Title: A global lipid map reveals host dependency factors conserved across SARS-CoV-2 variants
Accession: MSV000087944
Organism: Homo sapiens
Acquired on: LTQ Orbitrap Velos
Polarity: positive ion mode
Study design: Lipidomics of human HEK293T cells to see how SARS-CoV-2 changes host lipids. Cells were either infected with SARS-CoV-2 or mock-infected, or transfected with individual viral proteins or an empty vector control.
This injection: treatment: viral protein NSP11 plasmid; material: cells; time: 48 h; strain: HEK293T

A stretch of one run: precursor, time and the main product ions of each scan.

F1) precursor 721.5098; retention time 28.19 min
VS (over 60%)	703.6987
S (25 to 60%)	184.1375; 397.3827; 661.4611; 663.6938; 702.7195
M (5 to 25%)	351.3318; 437.3345; 597.6179; 638.9617; 660.6384; 677.6853; 685.9338; 704.6529

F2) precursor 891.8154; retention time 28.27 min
VS (over 60%)	341.3544; 605.6014
M (5 to 25%)	268.3017; 338.3064

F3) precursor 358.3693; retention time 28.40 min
VS (over 60%)	339.3929
S (25 to 60%)	341.4153
M (5 to 25%)	89.1214; 200.1530; 254.2601; 270.2101
W (up to 5%)	126.0511; 169.2148

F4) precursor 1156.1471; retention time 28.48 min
VS (over 60%)	605.6022; 606.6052
S (25 to 60%)	338.3076
M (5 to 25%)	268.3017; 339.3109; 607.6083
W (up to 5%)	269.3051

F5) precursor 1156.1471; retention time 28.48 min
VS (over 60%)	605.7703
S (25 to 60%)	606.5016
M (5 to 25%)	338.4046; 1138.1093
W (up to 5%)	587.7444

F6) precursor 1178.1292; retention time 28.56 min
VS (over 60%)	840.9675; 1160.3317; 1161.2935

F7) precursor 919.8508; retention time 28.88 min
VS (over 60%)	620.5837; 902.7494
S (25 to 60%)	578.6960; 591.5653; 592.5768; 605.5830; 606.5737; 618.5963; 619.6409; 632.6274; 646.6346
M (5 to 25%)	577.4507; 617.5791; 645.6875

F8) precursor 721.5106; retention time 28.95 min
VS (over 60%)	184.0257; 702.8335; 703.6611
S (25 to 60%)	185.0965; 437.2172; 660.6349; 663.6940
M (5 to 25%)	397.2474; 495.4666; 533.3721; 571.2271; 603.6440; 636.3260; 648.6991

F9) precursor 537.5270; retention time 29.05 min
VS (over 60%)	281.2041
S (25 to 60%)	155.0741; 225.1400; 297.2861
M (5 to 25%)	99.1169; 127.1685; 141.0013; 169.1110; 183.1758; 239.2054; 257.2857; 263.2813; 282.2206; 299.3540

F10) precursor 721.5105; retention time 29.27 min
VS (over 60%)	184.0349; 397.2571; 661.5960; 703.6546
S (25 to 60%)	437.2957; 597.4828; 636.3077; 663.4727; 702.6709
M (5 to 25%)	447.1458; 465.3075; 552.5709; 563.1977; 689.5123

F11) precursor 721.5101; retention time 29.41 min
VS (over 60%)	184.1368; 397.3499; 661.5776; 663.3987; 702.9147; 703.7780
S (25 to 60%)	184.9951; 338.7423; 437.2604; 605.4570; 633.4789; 639.0859; 653.2874; 662.7202

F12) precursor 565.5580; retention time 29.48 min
VS (over 60%)	309.1973
S (25 to 60%)	253.2872; 281.2733; 291.2537; 297.2908; 547.5670
M (5 to 25%)	127.1237; 141.0510; 155.1777; 169.1181; 183.1030; 197.1381; 239.1948; 327.2893

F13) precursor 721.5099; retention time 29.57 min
VS (over 60%)	663.5620; 702.8217
S (25 to 60%)	184.1422; 185.0173; 437.3375; 551.5529; 639.2621; 661.0169; 661.7060; 703.6569
M (5 to 25%)	397.3517; 441.4495; 464.3469; 581.4830

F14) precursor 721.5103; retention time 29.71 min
VS (over 60%)	184.0990; 663.3999
S (25 to 60%)	397.3414; 437.2115; 639.5295; 661.5227; 702.6403; 703.6710; 704.5246
M (5 to 25%)	579.6348; 636.6104; 638.0104; 647.5138; 713.0803

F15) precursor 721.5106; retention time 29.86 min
VS (over 60%)	183.9909; 663.4596; 703.7063
S (25 to 60%)	397.3285; 437.2087; 581.5480; 597.6772; 636.2502; 639.1680; 653.1130; 660.7917; 662.4693; 665.6082; 702.6794

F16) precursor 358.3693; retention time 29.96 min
VS (over 60%)	340.3580
M (5 to 25%)	106.0908; 298.1826; 341.4002
W (up to 5%)	89.1094; 143.1023; 194.1043; 270.1888; 349.8233

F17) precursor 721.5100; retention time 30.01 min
VS (over 60%)	184.0829; 397.3352; 661.2481; 663.2227; 703.1260; 703.8359
S (25 to 60%)	329.3089; 437.1725; 465.4380; 595.3732; 623.6072; 636.4861; 639.1870; 704.7692

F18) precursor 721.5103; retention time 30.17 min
VS (over 60%)	397.3386; 581.3870; 639.1514; 653.4006; 660.8373; 661.6304; 663.2529
S (25 to 60%)	184.1337; 185.0835; 365.3675; 579.3176; 621.5568; 702.8420; 703.5836

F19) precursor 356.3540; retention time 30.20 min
VS (over 60%)	338.4171
S (25 to 60%)	314.3385; 339.3447
M (5 to 25%)	264.9695; 266.2523; 296.3306
W (up to 5%)	220.2013; 241.2662

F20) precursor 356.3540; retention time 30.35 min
VS (over 60%)	356.3566
M (5 to 25%)	107.1069; 223.1852; 249.1294; 269.1845; 273.9946; 294.2726; 325.1399; 337.8290
W (up to 5%)	81.0198; 179.0728; 296.2722; 311.3517; 339.3504

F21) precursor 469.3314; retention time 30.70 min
VS (over 60%)	329.1809
M (5 to 25%)	387.1556; 411.2679; 451.3972
W (up to 5%)	170.9733; 319.0805; 401.1562; 409.2404

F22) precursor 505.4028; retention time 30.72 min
VS (over 60%)	447.3597; 487.4978; 488.4760
S (25 to 60%)	423.1095; 445.2975; 486.8615; 505.4088
M (5 to 25%)	254.9699; 341.1149; 365.0030; 431.4790; 463.2924; 469.4547; 497.0117

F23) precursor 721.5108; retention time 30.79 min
VS (over 60%)	397.2850; 639.2077; 653.1122; 661.4518; 663.4326; 703.6993
S (25 to 60%)	184.0858; 185.0475; 437.2457; 465.4793; 576.7863; 702.5430
M (5 to 25%)	597.4772; 685.4595

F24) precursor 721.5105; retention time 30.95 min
VS (over 60%)	184.1323; 397.2448; 639.1220; 652.9472; 661.3156; 663.5721; 703.6675
S (25 to 60%)	557.2556; 571.4340; 581.5933; 595.2302; 597.6492; 636.5264; 653.6790

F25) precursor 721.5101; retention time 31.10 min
VS (over 60%)	661.3901
S (25 to 60%)	184.1082; 489.3481; 557.2286; 581.5068; 595.2523; 636.3119; 638.6442; 639.4012; 663.4771; 703.0323
M (5 to 25%)	397.4642; 675.2007; 703.9498

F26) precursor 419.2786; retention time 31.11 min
VS (over 60%)	254.9356; 268.9721
M (5 to 25%)	85.0971; 275.0061; 293.2846; 337.2069; 351.1394; 359.1742; 401.4576
W (up to 5%)	122.8806; 148.9919; 187.0355; 302.8440; 378.2695

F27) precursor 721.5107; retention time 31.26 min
VS (over 60%)	581.2028; 639.1273; 653.2119; 661.5539; 663.5397; 703.4376
S (25 to 60%)	184.0350; 397.2363; 437.1836; 563.5588; 605.3140; 636.3259; 675.0688; 677.3418

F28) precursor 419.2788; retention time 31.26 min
VS (over 60%)	254.9630; 269.0172
M (5 to 25%)	127.0488; 149.0878; 293.1410; 336.2551; 337.1050; 345.3379; 359.1564; 361.2272; 401.4713
W (up to 5%)	275.3166; 301.3134; 351.0923

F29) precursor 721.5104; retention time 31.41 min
VS (over 60%)	639.3936
S (25 to 60%)	183.9984; 397.2402; 437.2489; 581.3743; 605.4592; 653.1997; 663.5718; 703.7032
M (5 to 25%)	366.3984; 443.0640; 447.3359; 647.4235; 661.4269

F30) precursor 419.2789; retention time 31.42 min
VS (over 60%)	254.9390; 269.0029
M (5 to 25%)	127.1199; 149.0546; 254.3152; 275.1555; 293.0540; 337.1065; 351.0835; 361.2095; 401.4466
W (up to 5%)	187.0496; 303.1246; 359.1849
